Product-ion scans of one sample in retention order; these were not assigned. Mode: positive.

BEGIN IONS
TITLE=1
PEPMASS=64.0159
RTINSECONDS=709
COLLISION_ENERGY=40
50.3613 74
50.9606 62
51.7617 79
52.0790 69
52.5436 76
54.6568 77
55.8906 76
55.8951 71
56.6278 92
56.6734 86
56.8057 72
57.1628 77
57.2633 74
57.6681 72
58.1203 73
58.4692 100
58.5586 75
62.1385 84
END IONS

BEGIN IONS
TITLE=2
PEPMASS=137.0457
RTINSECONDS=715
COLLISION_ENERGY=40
85.1213 6
119.0967 6
137.0461 100
END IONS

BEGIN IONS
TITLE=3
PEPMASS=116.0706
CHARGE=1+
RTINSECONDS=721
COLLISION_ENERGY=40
70.0652 100
116.0706 30
END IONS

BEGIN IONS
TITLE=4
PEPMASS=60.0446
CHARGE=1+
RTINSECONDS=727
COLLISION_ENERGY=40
50.5819 100
53.4705 99
58.4536 95
END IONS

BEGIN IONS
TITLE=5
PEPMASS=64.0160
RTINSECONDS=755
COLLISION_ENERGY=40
51.0670 72
52.1585 93
52.7700 84
54.1828 80
54.3611 80
54.7783 97
57.3407 95
57.3830 89
58.2144 80
58.4413 80
59.0890 75
59.9336 100
61.4272 92
61.8784 90
61.9226 77
62.2384 81
62.4528 84
END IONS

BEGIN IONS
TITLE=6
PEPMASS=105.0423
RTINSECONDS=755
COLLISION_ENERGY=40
50.9162 79
62.7730 69
64.0158 100
78.7931 78
END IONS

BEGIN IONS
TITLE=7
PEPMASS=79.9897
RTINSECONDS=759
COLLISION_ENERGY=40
51.3148 80
53.9400 77
56.0633 100
56.9225 80
64.1406 98
67.6424 96
END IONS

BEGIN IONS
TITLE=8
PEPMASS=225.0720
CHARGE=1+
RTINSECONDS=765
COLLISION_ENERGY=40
89.0599 2
101.0083 38
119.0189 100
124.0244 16
124.9376 7
137.0294 23
142.0349 88
142.9480 20
143.0185 4
143.0363 4
160.0455 19
161.0294 34
161.0461 10
165.0509 12
179.0400 28
184.0453 4
184.0614 3
202.0565 2
END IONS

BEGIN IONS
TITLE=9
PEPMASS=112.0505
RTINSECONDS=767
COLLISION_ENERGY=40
95.0239 9
112.0505 100
END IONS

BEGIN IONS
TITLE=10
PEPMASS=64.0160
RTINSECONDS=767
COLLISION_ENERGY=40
52.6624 100
55.4287 96
END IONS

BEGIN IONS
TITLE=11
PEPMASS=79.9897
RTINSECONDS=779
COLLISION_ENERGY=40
53.7724 74
62.2539 73
70.8399 100
END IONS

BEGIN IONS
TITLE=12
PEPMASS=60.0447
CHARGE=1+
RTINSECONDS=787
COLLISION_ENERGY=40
53.8402 100
END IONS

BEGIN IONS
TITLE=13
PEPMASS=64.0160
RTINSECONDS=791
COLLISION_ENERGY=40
61.2700 100
END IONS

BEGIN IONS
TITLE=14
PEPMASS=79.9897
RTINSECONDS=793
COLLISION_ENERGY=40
55.8994 88
61.3808 100
END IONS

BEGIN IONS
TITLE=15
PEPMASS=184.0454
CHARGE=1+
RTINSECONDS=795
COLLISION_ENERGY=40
63.8966 44
121.0765 62
125.0707 52
126.0916 92
144.0318 100
162.0422 57
END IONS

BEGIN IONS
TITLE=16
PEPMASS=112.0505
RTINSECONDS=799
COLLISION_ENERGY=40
95.0236 7
112.0505 100
END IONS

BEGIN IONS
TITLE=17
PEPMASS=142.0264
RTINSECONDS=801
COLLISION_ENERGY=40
54.2051 75
54.4236 84
68.5139 80
96.0807 100
END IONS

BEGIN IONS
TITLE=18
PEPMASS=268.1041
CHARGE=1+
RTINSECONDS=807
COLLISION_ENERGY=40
136.0617 100
END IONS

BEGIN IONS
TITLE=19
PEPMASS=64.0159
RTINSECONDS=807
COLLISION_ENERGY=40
50.3889 89
52.7607 73
58.5018 100
END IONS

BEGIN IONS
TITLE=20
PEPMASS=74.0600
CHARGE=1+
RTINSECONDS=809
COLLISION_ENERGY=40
58.0652 100
END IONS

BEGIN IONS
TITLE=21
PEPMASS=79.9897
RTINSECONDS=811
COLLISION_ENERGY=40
70.0140 91
70.5667 100
71.7865 96
75.6910 94
END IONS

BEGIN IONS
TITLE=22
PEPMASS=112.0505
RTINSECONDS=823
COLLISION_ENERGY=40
50.9214 5
112.0505 100
END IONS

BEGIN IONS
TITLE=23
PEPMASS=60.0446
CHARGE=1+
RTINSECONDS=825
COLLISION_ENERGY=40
51.8353 85
51.8726 87
53.6340 98
55.4448 100
56.4424 84
END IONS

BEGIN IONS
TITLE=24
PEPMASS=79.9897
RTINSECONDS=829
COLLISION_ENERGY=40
52.5138 91
58.7946 92
70.1599 100
END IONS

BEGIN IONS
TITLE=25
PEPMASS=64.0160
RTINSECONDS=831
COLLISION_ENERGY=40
50.7637 100
59.2440 95
END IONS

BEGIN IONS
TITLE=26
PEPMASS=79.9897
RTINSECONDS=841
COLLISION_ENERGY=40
52.4781 97
52.6638 100
52.7989 91
57.5648 93
69.4146 92
END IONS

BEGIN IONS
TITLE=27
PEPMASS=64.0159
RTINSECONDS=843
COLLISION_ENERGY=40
57.8754 100
END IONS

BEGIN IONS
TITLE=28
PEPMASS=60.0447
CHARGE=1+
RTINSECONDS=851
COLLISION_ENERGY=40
50.3279 83
50.3898 91
51.6246 100
53.8275 90
55.8381 91
END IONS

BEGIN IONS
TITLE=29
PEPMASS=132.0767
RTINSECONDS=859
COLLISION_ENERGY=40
69.0699 6
86.0599 2
86.0963 100
END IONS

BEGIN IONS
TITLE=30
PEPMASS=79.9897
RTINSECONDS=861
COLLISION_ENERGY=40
80.0493 100
END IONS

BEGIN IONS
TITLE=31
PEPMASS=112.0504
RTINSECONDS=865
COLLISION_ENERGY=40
70.0652 6
112.0504 100
END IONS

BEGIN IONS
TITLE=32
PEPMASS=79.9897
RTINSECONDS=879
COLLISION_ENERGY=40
62.4014 86
67.2343 82
73.7683 100
END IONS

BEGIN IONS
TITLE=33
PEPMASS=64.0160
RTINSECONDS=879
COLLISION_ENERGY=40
52.8503 88
55.4788 99
55.6378 100
59.0266 97
60.6404 96
END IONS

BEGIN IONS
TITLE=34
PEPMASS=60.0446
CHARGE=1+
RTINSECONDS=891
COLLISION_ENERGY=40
54.7012 93
56.5539 85
57.5341 100
END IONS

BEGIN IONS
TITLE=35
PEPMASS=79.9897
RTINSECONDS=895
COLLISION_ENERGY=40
56.3421 100
END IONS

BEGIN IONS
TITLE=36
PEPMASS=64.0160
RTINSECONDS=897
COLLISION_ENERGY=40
62.8060 100
END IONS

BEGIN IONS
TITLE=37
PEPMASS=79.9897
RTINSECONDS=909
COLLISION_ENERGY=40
62.5714 100
END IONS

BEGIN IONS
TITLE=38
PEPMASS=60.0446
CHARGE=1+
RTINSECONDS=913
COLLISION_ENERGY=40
50.1303 88
56.2435 69
58.2468 100
END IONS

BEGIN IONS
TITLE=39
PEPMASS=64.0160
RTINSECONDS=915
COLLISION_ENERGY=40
62.2459 100
END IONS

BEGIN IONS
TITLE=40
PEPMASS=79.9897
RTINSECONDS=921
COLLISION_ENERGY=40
54.3731 78
58.0942 91
62.9359 100
69.9257 82
76.5374 99
END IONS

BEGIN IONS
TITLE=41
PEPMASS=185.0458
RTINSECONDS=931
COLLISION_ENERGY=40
87.0948 15
87.0996 100
124.9997 77
126.0033 29
126.0907 19
144.0325 31
149.0705 18
END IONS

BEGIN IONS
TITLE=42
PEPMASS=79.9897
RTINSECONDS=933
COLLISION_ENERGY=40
51.4464 94
55.6494 82
55.7342 100
58.6503 82
71.6438 77
END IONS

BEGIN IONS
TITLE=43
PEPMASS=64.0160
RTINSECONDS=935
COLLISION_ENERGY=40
50.1404 91
56.8151 79
62.1013 100
END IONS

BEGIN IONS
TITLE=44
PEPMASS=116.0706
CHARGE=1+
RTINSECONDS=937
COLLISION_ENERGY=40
70.0652 100
116.0706 32
END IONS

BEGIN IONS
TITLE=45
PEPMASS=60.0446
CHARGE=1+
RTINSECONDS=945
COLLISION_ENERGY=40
52.2835 100
END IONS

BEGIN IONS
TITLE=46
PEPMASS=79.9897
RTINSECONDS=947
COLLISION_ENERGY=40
60.0958 100
66.4350 74
67.0730 76
END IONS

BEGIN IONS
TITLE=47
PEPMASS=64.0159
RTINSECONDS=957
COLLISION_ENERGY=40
52.7993 85
56.9716 100
END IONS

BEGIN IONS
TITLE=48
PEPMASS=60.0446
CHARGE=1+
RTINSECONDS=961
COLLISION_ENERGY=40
51.9312 100
END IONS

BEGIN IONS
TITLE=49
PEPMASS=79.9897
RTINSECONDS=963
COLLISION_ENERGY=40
52.0039 91
54.6813 100
68.3427 91
END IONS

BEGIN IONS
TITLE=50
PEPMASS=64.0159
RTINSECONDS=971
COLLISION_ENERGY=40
52.8492 100
END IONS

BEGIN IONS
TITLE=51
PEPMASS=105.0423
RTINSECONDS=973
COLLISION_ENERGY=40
50.5324 43
52.1871 56
52.7377 49
57.1333 49
63.8851 51
64.0159 100
99.7808 58
END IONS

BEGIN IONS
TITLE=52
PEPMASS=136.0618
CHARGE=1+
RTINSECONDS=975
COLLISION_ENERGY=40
119.0350 2
136.0617 100
END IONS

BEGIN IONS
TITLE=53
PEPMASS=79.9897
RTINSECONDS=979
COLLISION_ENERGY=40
50.8841 100
END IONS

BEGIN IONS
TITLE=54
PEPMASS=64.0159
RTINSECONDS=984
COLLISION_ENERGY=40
61.9168 100
END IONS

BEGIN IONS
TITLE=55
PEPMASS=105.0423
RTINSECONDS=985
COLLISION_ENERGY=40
64.0158 100
79.3533 51
85.8568 56
86.8744 51
90.4606 65
END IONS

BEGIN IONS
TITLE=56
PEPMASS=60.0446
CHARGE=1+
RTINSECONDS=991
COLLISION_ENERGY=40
54.7832 100
END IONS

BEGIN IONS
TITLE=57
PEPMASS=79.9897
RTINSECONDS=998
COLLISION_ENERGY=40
50.5726 100
53.1250 84
54.1328 88
56.7798 75
57.0824 88
57.1460 86
61.6535 100
END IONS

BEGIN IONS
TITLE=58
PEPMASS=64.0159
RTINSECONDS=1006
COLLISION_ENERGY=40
50.7071 100
53.4696 81
54.9265 81
56.6810 95
END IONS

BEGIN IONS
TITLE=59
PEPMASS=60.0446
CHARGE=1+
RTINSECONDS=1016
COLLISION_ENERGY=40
52.2258 95
57.0203 100
END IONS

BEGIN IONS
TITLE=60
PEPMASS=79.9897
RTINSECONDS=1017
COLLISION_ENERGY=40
52.6217 100
53.7967 94
61.1426 98
END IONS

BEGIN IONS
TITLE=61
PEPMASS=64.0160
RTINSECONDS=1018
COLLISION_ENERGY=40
50.3682 73
50.6009 81
52.4766 78
53.5035 92
54.5846 86
54.9761 99
55.0628 92
56.7619 78
58.5143 86
59.2102 98
59.9047 96
60.0173 100
62.0591 90
62.4188 80
END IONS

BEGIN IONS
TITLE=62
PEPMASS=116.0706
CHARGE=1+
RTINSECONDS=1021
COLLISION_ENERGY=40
70.0652 100
116.0706 28
END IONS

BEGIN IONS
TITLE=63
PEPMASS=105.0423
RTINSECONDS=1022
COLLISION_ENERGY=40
50.0315 62
64.0156 100
66.4705 55
80.6033 57
84.7227 61
95.3279 58
END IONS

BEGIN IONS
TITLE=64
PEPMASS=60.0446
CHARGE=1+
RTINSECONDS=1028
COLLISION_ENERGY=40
54.1444 100
END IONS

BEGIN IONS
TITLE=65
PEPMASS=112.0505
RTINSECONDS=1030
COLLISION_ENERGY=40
95.0604 8
112.0506 100
END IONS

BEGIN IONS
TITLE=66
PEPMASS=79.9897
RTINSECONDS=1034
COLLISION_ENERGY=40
70.2675 100
END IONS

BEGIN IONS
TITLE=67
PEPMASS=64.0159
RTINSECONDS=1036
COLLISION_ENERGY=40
52.4758 100
59.3952 77
60.3735 79
END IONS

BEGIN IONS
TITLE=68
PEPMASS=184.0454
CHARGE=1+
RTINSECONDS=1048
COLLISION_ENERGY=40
69.9908 52
77.9242 58
78.0953 47
94.9739 57
98.0934 54
121.0170 86
126.0910 81
144.0323 100
149.0705 75
155.8692 72
162.0429 78
167.0801 65
END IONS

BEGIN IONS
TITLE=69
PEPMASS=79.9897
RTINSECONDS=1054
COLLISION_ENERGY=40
50.5736 91
73.9872 100
79.9932 95
END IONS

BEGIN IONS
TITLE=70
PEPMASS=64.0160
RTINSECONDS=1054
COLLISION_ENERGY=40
55.5140 89
57.4340 100
END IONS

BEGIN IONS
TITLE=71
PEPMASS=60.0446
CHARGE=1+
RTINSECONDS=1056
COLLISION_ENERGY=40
57.7877 100
END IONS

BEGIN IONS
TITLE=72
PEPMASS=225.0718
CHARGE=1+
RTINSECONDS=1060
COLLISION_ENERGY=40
90.0631 1
101.0082 35
119.0188 100
124.0243 16
137.0294 23
142.0348 91
142.9478 2
143.0187 5
143.0361 3
160.0452 17
161.0293 36
161.0463 13
165.0507 11
179.0063 1
179.0400 26
184.0451 4
184.0607 2
202.0559 2
END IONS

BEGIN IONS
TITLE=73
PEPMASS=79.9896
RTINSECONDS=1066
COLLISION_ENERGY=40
80.0493 100
END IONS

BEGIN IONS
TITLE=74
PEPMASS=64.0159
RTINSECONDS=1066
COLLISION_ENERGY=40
55.2850 92
55.7893 82
59.0065 84
62.4687 100
END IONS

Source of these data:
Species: Homo sapiens
Mass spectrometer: Thermo Q Exactive Plus Orbitrap
Preparation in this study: CD163 magnetic bead isolation of myeloid cells, dried, reconstituted in 50% acetonitrile; HILIC XBridge Amide column, Q Exactive Plus, positive/negative polarity switching, m/z 70-850.
Study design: Metabolomics of myeloid cells isolated from glioblastoma patients, comparing tumor-infiltrating cells with peripheral blood cells. The study examines the creatine pathway in tumor-associated myeloid cells.
Clinical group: glioblastoma
Material: tumor-infiltrating myeloid cells
Run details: chromatography: HILIC; Water''s Xbridge amide (100 x 3mm, 3.5 um); treatment: Tumor
Project: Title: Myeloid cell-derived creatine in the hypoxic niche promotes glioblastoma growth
